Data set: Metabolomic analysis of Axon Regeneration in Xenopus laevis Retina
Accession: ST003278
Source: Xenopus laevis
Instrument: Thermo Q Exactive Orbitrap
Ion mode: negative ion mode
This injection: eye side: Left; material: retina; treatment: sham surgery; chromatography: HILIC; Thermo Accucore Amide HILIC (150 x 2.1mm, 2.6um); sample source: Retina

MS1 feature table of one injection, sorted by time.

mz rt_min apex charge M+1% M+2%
87.7182 7.69 1.5e3 - - -
82.9706 7.72 1.5e4 - - -
82.9529 7.72 7.1e3 - - -
235.0836 7.72 3.7e3 - - -
264.9346 7.72 3.5e3 - - -
228.9026 7.72 3.0e3 - - -
102.9556 7.74 1.5e4 - - -
134.8639 7.74 1.1e4 - - -
137.0082 7.74 5.3e3 - - -
104.9527 7.74 5.0e3 - - -
113.9878 7.74 3.9e3 - - -
94.9238 7.74 3.0e3 - - -
172.9406 7.74 2.8e3 - - -
208.9342 7.74 2.0e3 - - -
87.7215 7.78 1.5e3 - - -
172.0873 7.85 3.7e4 - - -
180.9724 7.85 3.0e4 - - -
132.8668 7.85 2.2e4 - - -
170.8701 7.85 1.8e4 - - -
208.0643 7.85 1.8e4 - - -
190.9279 7.85 1.7e4 - - -
248.9605 7.85 1.5e4 - - -
158.8459 7.85 9.4e3 - - -
128.9586 7.85 8.0e3 - - -
170.9435 7.85 7.6e3 - - -
258.9161 7.85 6.8e3 - - -
136.8621 7.85 6.5e3 - - -
238.9316 7.85 5.6e3 - - -
189.9310 7.85 5.5e3 - - -
174.9554 7.85 4.7e3 - - -
146.9377 7.85 3.7e3 - - -
332.9223 7.85 2.0e3 - - -
240.9286 7.85 1.9e3 - - -
154.9179 7.85 1.7e3 - - -
82.9706 7.86 6.4e3 - - -
789.5028 7.88 1.9e3 - - -
134.8638 7.90 6.2e3 - - -
102.9556 7.93 1.8e4 - - -
132.8668 7.93 1.1e4 - - -
172.8672 7.93 9.8e3 - - -
82.9529 7.93 6.4e3 - - -
104.9527 7.93 5.0e3 - - -
164.9468 7.93 2.5e3 - - -
137.0082 7.93 2.4e3 - - -
789.4815 7.93 1.6e3 - - -
96.9589 7.95 5.4e3 - - -
180.9724 8.06 3.4e4 - - -
208.0643 8.06 2.5e4 - - -
92.0058 8.06 2.4e4 - - -
105.0182 8.06 1.9e4 - - -
170.8701 8.06 1.5e4 - - -
190.9279 8.06 1.4e4 - - -
82.9529 8.06 1.3e4 - - -
96.9589 8.06 1.2e4 - - -
248.9605 8.06 1.2e4 - - -
170.9435 8.06 1.1e4 - - -
128.9585 8.06 9.2e3 - - -
210.0615 8.06 7.1e3 - - -
218.0933 8.06 6.7e3 - - -
174.9554 8.06 6.5e3 - - -
180.8990 8.06 5.3e3 - - -
258.9160 8.06 4.6e3 - - -
238.9316 8.06 4.6e3 - - -
107.9927 8.06 4.4e3 - - -
235.0836 8.06 3.7e3 - - -
196.9465 8.06 3.6e3 - - -
158.9903 8.06 3.3e3 - - -
87.7228 8.06 1.6e3 - - -
87.7211 8.11 1.5e3 - - -
789.5140 8.14 1.7e3 - - -
160.8411 8.21 2.9e4 1 19 -
134.8638 8.21 4.0e3 - - -
162.8382 8.23 4.0e4 - - -
80.9736 8.23 2.3e4 - - -
82.9706 8.23 7.9e3 - - -
92.0058 8.23 6.1e3 - - -
82.9528 8.23 5.0e3 - - -
96.9589 8.23 3.2e3 - - -
208.0643 8.25 2.5e4 - - -
190.9279 8.25 2.0e4 - - -
248.9605 8.25 1.9e4 - - -
170.8701 8.25 1.9e4 - - -
102.9556 8.25 1.4e4 - - -
170.9435 8.25 1.2e4 - - -
172.8672 8.25 1.2e4 - - -
158.8459 8.25 1.2e4 - - -
174.9554 8.25 1.0e4 - - -
316.9480 8.25 9.0e3 - - -
180.8990 8.25 8.7e3 - - -
238.9316 8.25 8.6e3 - - -
189.9310 8.25 8.2e3 - - -
136.8621 8.25 8.1e3 - - -
258.9160 8.25 7.5e3 - - -
210.0613 8.25 7.0e3 - - -
127.0002 8.25 5.4e3 - - -
228.9027 8.25 4.9e3 - - -
235.0835 8.25 4.8e3 - - -
384.9357 8.25 4.1e3 - - -
264.9345 8.25 4.0e3 - - -
137.0082 8.25 3.8e3 - - -
248.8871 8.25 3.7e3 - - -
196.9465 8.25 3.7e3 - - -
172.9406 8.25 3.5e3 - - -
242.9434 8.25 3.3e3 - - -
129.9747 8.25 3.1e3 - - -
87.7184 8.25 1.7e3 - - -
87.7212 8.25 1.4e3 - - -
80.9736 8.32 3.3e4 - - -
180.9724 8.32 1.5e4 - - -
82.9706 8.32 1.2e4 - - -
82.9706 8.39 9.2e3 - - -
87.7232 8.39 1.4e3 - - -
132.8668 8.40 1.1e4 - - -
102.9557 8.40 8.5e3 - - -
104.9527 8.40 3.3e3 - - -
134.8639 8.42 8.5e3 - - -
134.8651 8.42 4.4e3 - - -
242.9436 8.42 1.9e3 - - -
105.0182 8.46 6.1e3 - - -
93.0067 8.46 2.0e3 - - -
172.0873 8.47 3.9e4 - - -
180.9724 8.47 3.7e4 - - -
132.8669 8.47 2.9e4 - - -
208.0643 8.47 2.4e4 - - -
248.9606 8.47 1.9e4 - - -
128.9585 8.47 1.3e4 - - -
170.9435 8.47 1.1e4 - - -
238.9317 8.47 8.9e3 - - -
316.9482 8.47 7.9e3 - - -
174.9554 8.47 6.7e3 - - -
210.0614 8.47 6.3e3 - - -
136.8621 8.47 6.1e3 - - -
127.0003 8.47 5.8e3 - - -
264.9347 8.47 4.3e3 - - -
137.0082 8.47 4.2e3 - - -
218.0932 8.47 4.2e3 - - -
113.9879 8.47 4.0e3 - - -
384.9358 8.47 3.7e3 - - -
196.9466 8.47 3.4e3 - - -
194.9882 8.47 2.1e3 - - -
162.8383 8.54 2.9e4 - - -
164.8354 8.54 8.9e3 - - -
82.9707 8.54 7.3e3 - - -
82.9529 8.61 8.7e3 - - -
94.9238 8.61 4.2e3 - - -
89.0232 8.61 2.6e3 - - -
102.9556 8.67 1.8e4 - - -
172.8672 8.67 1.1e4 - - -
161.8415 8.67 6.0e3 - - -
235.0836 8.67 4.4e3 - - -
184.8859 8.67 3.3e3 - - -
159.8444 8.67 3.3e3 - - -
196.9465 8.67 3.2e3 - - -
228.9025 8.67 2.8e3 - - -
257.9191 8.67 2.6e3 - - -
210.9312 8.67 2.5e3 - - -
264.9348 8.67 2.4e3 - - -
262.9763 8.67 2.4e3 - - -
124.0063 8.67 2.3e3 - - -
192.9283 8.67 2.2e3 - - -
140.9852 8.67 2.2e3 - - -
306.9194 8.67 2.0e3 - - -
256.0496 8.67 2.0e3 - - -
240.9287 8.67 1.9e3 - - -
330.9640 8.67 1.7e3 - - -
203.9467 8.67 1.7e3 - - -
87.7181 8.67 1.4e3 - - -
180.9724 8.68 3.5e4 - - -
132.8669 8.68 2.3e4 - - -
208.0643 8.68 2.3e4 - - -
190.9279 8.68 1.6e4 - - -
248.9605 8.68 1.3e4 - - -
158.9778 8.68 1.1e4 - - -
128.9585 8.68 1.0e4 - - -
210.0614 8.68 7.7e3 - - -
136.8621 8.68 7.5e3 - - -
174.9554 8.68 6.8e3 - - -
208.9343 8.68 6.2e3 - - -
316.9481 8.68 5.1e3 - - -
238.9316 8.68 5.0e3 - - -
127.0002 8.68 4.7e3 - - -
172.9406 8.68 3.3e3 - - -
146.9377 8.68 2.8e3 - - -
129.9748 8.68 2.8e3 - - -
169.8732 8.68 2.5e3 - - -
170.8325 8.68 2.4e3 - - -
215.0325 8.68 2.2e3 - - -
242.9436 8.68 2.1e3 - - -
164.9467 8.68 2.0e3 - - -
171.8703 8.68 2.0e3 - - -
105.9593 8.68 1.5e3 - - -
164.9265 8.68 1.5e3 - - -
87.7155 8.68 1.4e3 - - -
134.8639 8.70 1.3e4 - - -
216.9369 8.70 2.1e3 - - -
130.9564 8.70 2.0e3 - - -
789.4393 8.70 1.6e3 - - -
218.9632 8.70 1.6e3 - - -
92.0058 8.75 1.6e4 - - -
104.9527 8.75 6.2e3 - - -
789.4701 8.81 1.5e3 - - -
134.8643 8.82 8.1e3 - - -
128.9585 8.82 7.2e3 - - -
158.9777 8.86 2.6e4 - - -
208.0644 8.86 2.3e4 - - -
226.9658 8.86 8.9e3 - - -
210.0614 8.86 8.2e3 - - -
87.7198 8.88 1.5e3 - - -
132.8668 8.93 2.9e4 - - -
134.8642 8.93 1.7e4 - - -
189.9310 8.93 7.7e3 - - -
208.9342 8.93 6.1e3 - - -
174.8642 8.93 4.3e3 - - -
262.9764 8.93 3.9e3 - - -
96.9589 8.93 3.6e3 - - -
332.9223 8.93 2.6e3 - - -
203.9468 8.93 2.2e3 - - -
90.9999 8.93 1.5e3 - - -
244.9855 8.93 1.4e3 - - -
208.0643 8.95 3.2e4 1 9 31
158.9777 8.95 3.1e4 - - -
170.8701 8.95 2.5e4 - - -
248.9605 8.95 2.3e4 - - -
170.9435 8.95 1.4e4 - - -
226.9658 8.95 1.1e4 - - -
180.8990 8.95 1.0e4 - - -
134.8637 8.95 9.9e3 - - -
174.9554 8.95 9.7e3 - - -
127.0002 8.95 9.4e3 - - -
136.8621 8.95 8.6e3 - - -
166.8324 8.95 8.4e3 - - -
316.9481 8.95 6.9e3 - - -
148.9489 8.95 6.4e3 - - -
163.8387 8.95 5.8e3 - - -
384.9357 8.95 4.7e3 - - -
194.9882 8.95 3.9e3 - - -
264.9347 8.95 3.6e3 - - -
182.8961 8.95 3.2e3 - - -
187.8604 8.95 3.1e3 - - -
306.9195 8.95 2.8e3 - - -
192.9283 8.95 2.5e3 - - -
228.9028 8.95 2.2e3 - - -
230.8998 8.95 2.2e3 - - -
102.9556 8.96 3.0e4 - - -
82.9706 8.96 2.9e4 - - -
132.8669 8.96 2.8e4 - - -
105.0182 8.96 2.8e4 - - -
190.9279 8.96 2.6e4 - - -
158.8459 8.96 1.9e4 - - -
82.9529 8.96 1.7e4 - - -
172.8672 8.96 1.6e4 - - -
104.9527 8.96 1.2e4 - - -
258.9160 8.96 8.2e3 - - -
218.0932 8.96 7.5e3 - - -
204.9437 8.96 7.4e3 - - -
119.0339 8.96 6.6e3 - - -
84.9499 8.96 5.9e3 - - -
238.9316 8.96 5.9e3 - - -
235.0836 8.96 5.4e3 - - -
196.9465 8.96 4.6e3 - - -
184.8859 8.96 4.3e3 - - -
89.0232 8.96 4.0e3 - - -
179.9021 8.96 3.9e3 - - -
137.0082 8.96 3.9e3 - - -
248.8871 8.96 3.8e3 - - -
170.8325 8.96 3.7e3 - - -
215.0325 8.96 3.7e3 - - -
107.9927 8.96 3.5e3 - - -
119.9459 8.96 3.5e3 - - -
105.9593 8.96 3.2e3 - - -
146.9377 8.96 3.1e3 - - -
294.9536 8.96 2.9e3 - - -
194.9148 8.96 2.8e3 - - -
171.8704 8.96 2.7e3 - - -
75.0075 8.96 2.3e3 - - -
218.9342 8.96 1.8e3 - - -
218.9631 8.96 1.6e3 - - -
87.7218 8.96 1.6e3 - - -
421.2270 8.98 5.1e3 - - -
789.4926 9.02 2.1e3 - - -
102.9556 9.08 7.8e3 - - -
87.7196 9.08 1.8e3 - - -
80.9736 9.12 2.6e4 - - -
158.9777 9.15 2.0e4 1 13 20
82.9706 9.15 1.1e4 - - -
102.9556 9.15 1.0e4 - - -
150.9460 9.15 2.0e3 - - -
180.9724 9.19 3.4e4 - - -
105.0182 9.19 3.3e4 - - -
208.0643 9.19 2.4e4 - - -
132.8669 9.19 2.1e4 - - -
190.9279 9.19 2.0e4 - - -
172.8672 9.19 1.3e4 - - -
134.8639 9.19 1.3e4 - - -
128.9586 9.19 1.1e4 - - -
158.8459 9.19 1.1e4 - - -
210.0614 9.19 9.1e3 1 15 -
82.9529 9.19 8.4e3 - - -
170.9435 9.19 8.0e3 - - -
226.9658 9.19 7.4e3 - - -
172.9935 9.19 7.4e3 - - -
204.9437 9.19 6.9e3 - - -
166.8324 9.19 6.7e3 - - -
119.0339 9.19 6.6e3 - - -
136.8621 9.19 6.0e3 - - -
93.0067 9.19 5.0e3 - - -
92.9268 9.19 4.7e3 - - -
170.8325 9.19 4.5e3 - - -
184.8859 9.19 4.0e3 - - -
158.9903 9.19 3.8e3 - - -
126.8800 9.19 3.2e3 - - -
137.0082 9.19 3.1e3 - - -
119.9459 9.19 3.0e3 - - -
107.9927 9.19 2.7e3 - - -
105.9593 9.19 2.7e3 - - -
257.9192 9.19 2.7e3 - - -
169.8732 9.19 2.6e3 - - -
194.9148 9.19 2.5e3 - - -
203.9468 9.19 2.5e3 - - -
242.9435 9.19 2.5e3 - - -
94.9238 9.19 2.3e3 - - -
159.8443 9.19 2.3e3 - - -
164.9467 9.19 2.2e3 - - -
130.9563 9.19 2.1e3 - - -
172.8297 9.19 2.0e3 - - -
272.9318 9.19 2.0e3 - - -
114.9888 9.19 2.0e3 - - -
192.9283 9.19 1.9e3 - - -
210.9313 9.19 1.9e3 - - -
240.9287 9.19 1.9e3 - - -
228.9028 9.19 1.9e3 - - -
162.9117 9.19 1.9e3 - - -
256.0496 9.19 1.7e3 - - -
228.9634 9.19 1.6e3 - - -
189.8575 9.19 1.4e3 - - -
248.9605 9.21 1.6e4 - - -
134.8651 9.21 7.5e3 - - -
172.9406 9.21 3.4e3 - - -
264.9347 9.21 3.2e3 - - -
240.9817 9.21 2.9e3 - - -
128.8770 9.21 2.6e3 - - -
294.9536 9.21 2.2e3 - - -
130.9826 9.21 1.7e3 - - -
87.7234 9.31 1.5e3 - - -
172.0873 9.33 2.6e4 - - -
105.0181 9.33 9.6e3 - - -
82.9706 9.33 8.8e3 - - -
87.7235 9.33 1.4e3 - - -
180.9724 9.35 1.6e4 - - -
87.7224 9.36 2.0e3 - - -
789.5089 9.40 1.8e3 - - -
80.9736 9.42 2.8e4 - - -
789.4937 9.42 1.6e3 - - -
172.0873 9.43 4.1e4 - - -
164.8353 9.43 3.8e4 - - -
180.9724 9.43 2.2e4 - - -
82.9706 9.43 1.6e4 - - -
208.0643 9.43 1.5e4 - - -
132.8668 9.43 1.4e4 - - -
170.8701 9.43 1.4e4 - - -
102.9556 9.43 1.3e4 - - -
158.9777 9.43 1.3e4 - - -
134.8639 9.43 9.6e3 - - -
248.9605 9.43 8.9e3 - - -
128.9585 9.43 7.5e3 - - -
158.8459 9.43 7.3e3 - - -
180.8990 9.43 6.2e3 - - -
134.8650 9.43 6.2e3 - - -
172.9935 9.43 5.4e3 - - -
204.9437 9.43 5.1e3 - - -
170.9435 9.43 4.9e3 - - -
258.9160 9.43 4.4e3 - - -
235.0835 9.43 4.3e3 - - -
127.0002 9.43 4.2e3 - - -
189.9310 9.43 3.9e3 - - -
105.0181 9.45 3.0e4 - - -
119.0339 9.45 6.0e3 - - -
93.0067 9.45 4.4e3 - - -
82.9528 9.54 6.8e3 - - -
244.9854 9.54 2.5e3 - - -
212.9789 9.54 2.1e3 - - -
190.9279 9.56 1.8e4 - - -
240.9816 9.56 2.6e3 - - -
130.9563 9.56 2.6e3 - - -
172.8295 9.56 2.5e3 - - -
294.9536 9.56 2.1e3 - - -
136.9088 9.56 1.6e3 - - -
105.0181 9.59 3.6e4 - - -
92.9268 9.59 5.3e3 - - -
242.9434 9.59 3.9e3 - - -
84.9499 9.59 3.1e3 - - -
316.8748 9.59 1.8e3 - - -
344.9794 9.59 1.7e3 - - -
200.1188 9.59 1.4e3 - - -
107.9927 9.61 2.2e3 - - -
286.0812 9.63 1.4e3 - - -
180.9724 9.64 3.9e4 - - -
190.9279 9.64 3.1e4 - - -
170.8701 9.64 3.1e4 - - -
208.0643 9.64 3.0e4 1 9 32
